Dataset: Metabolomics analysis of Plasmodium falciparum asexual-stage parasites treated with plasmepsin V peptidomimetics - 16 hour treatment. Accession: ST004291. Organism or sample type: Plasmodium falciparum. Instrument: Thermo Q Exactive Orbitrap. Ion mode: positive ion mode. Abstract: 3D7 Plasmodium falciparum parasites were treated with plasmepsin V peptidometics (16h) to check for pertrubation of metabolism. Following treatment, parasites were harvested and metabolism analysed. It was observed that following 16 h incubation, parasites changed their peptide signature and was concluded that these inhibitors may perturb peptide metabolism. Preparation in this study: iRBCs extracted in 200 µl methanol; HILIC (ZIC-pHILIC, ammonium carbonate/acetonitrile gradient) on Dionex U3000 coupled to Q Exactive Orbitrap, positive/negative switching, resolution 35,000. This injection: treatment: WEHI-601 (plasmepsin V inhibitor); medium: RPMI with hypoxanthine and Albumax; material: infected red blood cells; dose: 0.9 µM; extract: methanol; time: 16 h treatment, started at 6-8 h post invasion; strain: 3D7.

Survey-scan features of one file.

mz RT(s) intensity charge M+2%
453.277 1244 5.1e4 - -
322.076 1244 4.6e4 - -
340.314 1244 4.6e4 - -
212.074 1244 3.6e4 - -
300.203 1247 7.4e4 - -
227.199 1252 3.8e4 - -
340.191 1254 4.5e4 - -
309.165 1257 5.0e4 - -
265.111 1260 3.7e5 1 -
340.179 1261 6.4e4 - -
340.326 1261 5.0e4 - -
122.071 1261 3.9e4 - -
96.957 1262 6.0e4 - -
139.018 1263 1.8e5 1 -
304.937 1263 4.3e4 - -
340.339 1266 4.5e4 - -
175.144 1267 1.4e5 1 -
298.187 1276 1.3e5 1 -
203.150 1277 9.3e4 - -
130.086 1281 6.0e4 - -
340.327 1281 5.5e4 2 -
340.179 1281 4.5e4 2 -
189.177 1282 4.9e4 - -
189.125 1282 4.2e4 - -
277.949 1288 3.7e4 - -
281.920 1291 4.2e4 - -
123.594 1292 1.1e5 - -
171.959 1297 4.2e4 - -
204.901 1298 3.7e4 - -
724.568 1300 3.9e4 1 -
97.991 1304 2.6e5 - -
499.403 1304 3.9e4 - -
340.302 1306 4.5e4 - -
337.899 1316 7.8e4 - -
362.788 1318 4.8e4 - -
354.925 1318 4.2e4 - -
189.054 1318 4.2e4 - -
247.166 1320 4.7e4 - -
498.401 1321 1.3e5 - -
212.072 1321 1.3e5 1 -
265.187 1321 8.6e4 - -
230.081 1321 8.4e4 - -
344.185 1321 6.7e4 - -
160.181 1321 4.7e4 - -
171.053 1321 4.5e4 - -
155.079 1322 1.2e5 1 -
303.134 1322 7.1e4 - -
177.086 1323 6.8e4 - -
161.128 1323 4.6e4 - -
410.942 1323 4.5e4 - -
211.036 1324 5.9e4 - -
274.959 1325 5.2e4 - -
257.932 1326 2.7e5 - -
262.888 1327 3.7e4 - -
319.879 1328 4.0e4 - -
195.968 1338 4.6e4 - -
100.112 1339 5.2e4 - -
130.086 1357 3.9e5 1 -
203.070 1357 6.3e4 - -
225.052 1357 6.1e4 - -
331.165 1357 4.7e4 - -
169.095 1358 1.2e5 1 -
244.097 1358 6.4e4 - -
226.086 1360 1.3e5 1 -
283.037 1360 4.5e4 - -
272.233 1366 6.4e4 - -
212.087 1399 3.6e4 - -
177.957 1400 4.1e4 - -
218.984 1412 5.6e4 - -
211.108 1418 4.2e4 - -
257.152 1433 6.5e4 1 -
175.131 1436 4.0e4 - -
197.101 1438 5.9e4 - -
175.103 1439 9.3e4 - -
176.116 1441 1.3e5 - -
254.092 1441 1.2e5 - -
386.206 1441 5.2e4 1 -
175.094 1443 6.3e4 - -
175.139 1443 5.9e4 - -
231.076 1443 5.1e4 - -
175.135 1444 8.0e4 - -
175.148 1445 7.7e4 - -
175.098 1445 5.6e4 - -
158.092 1445 4.1e4 - -
219.109 1446 5.8e4 - -
212.087 1473 4.1e4 - -
212.087 1508 3.8e4 - -
344.955 1521 4.0e4 - -
222.911 1557 3.7e4 - -
130.933 1574 1.1e5 - -
321.939 1586 8.3e4 - -
259.939 1588 4.0e4 - -
204.901 1596 9.0e4 - -
303.928 1605 4.4e4 - -
116.002 1610 3.7e4 - -
171.959 1615 4.3e4 - -
277.949 1616 4.9e4 - -
281.921 1624 4.7e4 - -
96.957 1627 5.8e4 - -
236.897 1630 7.4e4 - -
